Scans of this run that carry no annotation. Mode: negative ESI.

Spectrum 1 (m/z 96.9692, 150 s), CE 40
78.9585|100 79.9568|6 96.9687|17

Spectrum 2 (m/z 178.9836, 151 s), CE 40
59.0132|9 60.9925|24 71.0134|5 80.9934|1 88.9877|100 89.0241|1 90.9778|1 90.9979|5 96.9888|6 122.9597|3 134.9684|13 134.9883|5 150.9545|2

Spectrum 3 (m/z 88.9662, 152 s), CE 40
60.9924|100

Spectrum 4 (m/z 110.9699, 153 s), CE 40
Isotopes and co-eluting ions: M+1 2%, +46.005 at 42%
54.9237|100 55.4019|70 59.2486|69 61.0989|74 82.8277|89 86.6293|78 96.1304|90 110.9699|86

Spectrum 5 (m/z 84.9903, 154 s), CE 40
57.9928|100 68.9558|14

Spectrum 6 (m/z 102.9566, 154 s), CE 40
57.0339|55 59.0132|100 66.8807|3 73.0290|20 74.9616|5 92.0808|7

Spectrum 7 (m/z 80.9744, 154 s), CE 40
50.4354|77 51.0733|79 51.8665|79 58.2188|85 69.7913|100 70.5753|84

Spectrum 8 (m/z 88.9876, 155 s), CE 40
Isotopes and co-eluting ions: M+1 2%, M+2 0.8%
60.9924|100 88.9876|69

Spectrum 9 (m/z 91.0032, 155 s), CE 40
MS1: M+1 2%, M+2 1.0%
60.9924|61 61.9959|43 62.9968|100 72.9925|22

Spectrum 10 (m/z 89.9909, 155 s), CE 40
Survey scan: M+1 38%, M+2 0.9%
60.9924|100 61.9958|4 89.9911|6

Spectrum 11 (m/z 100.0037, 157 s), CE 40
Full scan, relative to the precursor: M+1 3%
72.9925|100 100.0037|11

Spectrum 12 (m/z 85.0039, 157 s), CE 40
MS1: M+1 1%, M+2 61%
57.9927|5 85.0039|100

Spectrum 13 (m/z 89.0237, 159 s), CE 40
60.9924|100 89.0242|1

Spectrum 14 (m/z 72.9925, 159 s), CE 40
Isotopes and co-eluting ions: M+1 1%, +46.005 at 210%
52.9350|2 61.3376|2 63.0698|2 72.9927|100

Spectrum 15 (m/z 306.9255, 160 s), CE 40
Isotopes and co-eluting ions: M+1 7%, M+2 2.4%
90.9711|31 144.9456|100 216.9306|16

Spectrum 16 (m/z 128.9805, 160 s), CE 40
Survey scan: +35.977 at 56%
53.9587|9 60.9924|24 88.9878|100 97.0510|10 110.9702|81

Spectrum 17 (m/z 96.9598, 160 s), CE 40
78.9585|100 79.9568|5 96.9599|91

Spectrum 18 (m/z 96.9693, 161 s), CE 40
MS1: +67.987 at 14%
78.9585|100 79.9567|4 96.9689|16

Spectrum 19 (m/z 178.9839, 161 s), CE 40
59.0132|12 60.9925|30 71.0135|6 72.9214|1 88.9878|100 89.0242|2 90.9779|3 90.9978|10 94.8900|1 96.9885|3 104.1132|1 122.9596|1 134.9680|13 134.9883|7 150.9544|2 153.0935|1 173.0039|1

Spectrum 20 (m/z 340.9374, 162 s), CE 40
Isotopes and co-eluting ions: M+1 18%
56.3618|63 68.4302|67 72.2389|73 79.4167|64 84.1253|64 96.2898|83 116.9836|79 138.9655|100

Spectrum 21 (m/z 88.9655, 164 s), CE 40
60.9924|100

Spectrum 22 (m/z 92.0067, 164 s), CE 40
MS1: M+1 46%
60.9924|18 62.9967|82 65.0139|100 72.9928|50

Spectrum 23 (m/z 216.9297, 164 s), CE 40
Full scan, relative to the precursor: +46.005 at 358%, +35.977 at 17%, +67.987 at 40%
88.9882|12 90.9711|86 126.9448|12 143.9337|13 144.9456|100

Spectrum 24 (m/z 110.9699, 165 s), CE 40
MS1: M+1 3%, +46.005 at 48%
77.9792|90 110.9695|100

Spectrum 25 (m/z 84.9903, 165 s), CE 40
57.9928|100

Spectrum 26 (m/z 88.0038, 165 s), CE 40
58.9682|5 60.9923|100 67.4175|5 72.9400|5

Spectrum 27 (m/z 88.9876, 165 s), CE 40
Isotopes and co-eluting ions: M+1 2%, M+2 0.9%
60.9924|100 88.9876|67

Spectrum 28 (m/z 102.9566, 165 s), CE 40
57.0340|23 59.0132|100 73.0292|6 75.0085|3

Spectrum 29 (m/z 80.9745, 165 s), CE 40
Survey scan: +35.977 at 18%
51.1581|98 57.2664|100 62.1333|74 71.2343|87 74.9251|97

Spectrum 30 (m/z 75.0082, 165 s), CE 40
50.9990|2 54.9797|2 59.9038|2 70.4383|2 72.9925|4 75.0082|100

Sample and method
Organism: Canis lupus familiaris
Acquired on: Thermo Q Exactive Orbitrap
Material: serum
This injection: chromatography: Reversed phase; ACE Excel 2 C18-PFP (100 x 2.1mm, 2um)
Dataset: Canine Diabetes - Preliminary Evaluation of Testing Methods
Repository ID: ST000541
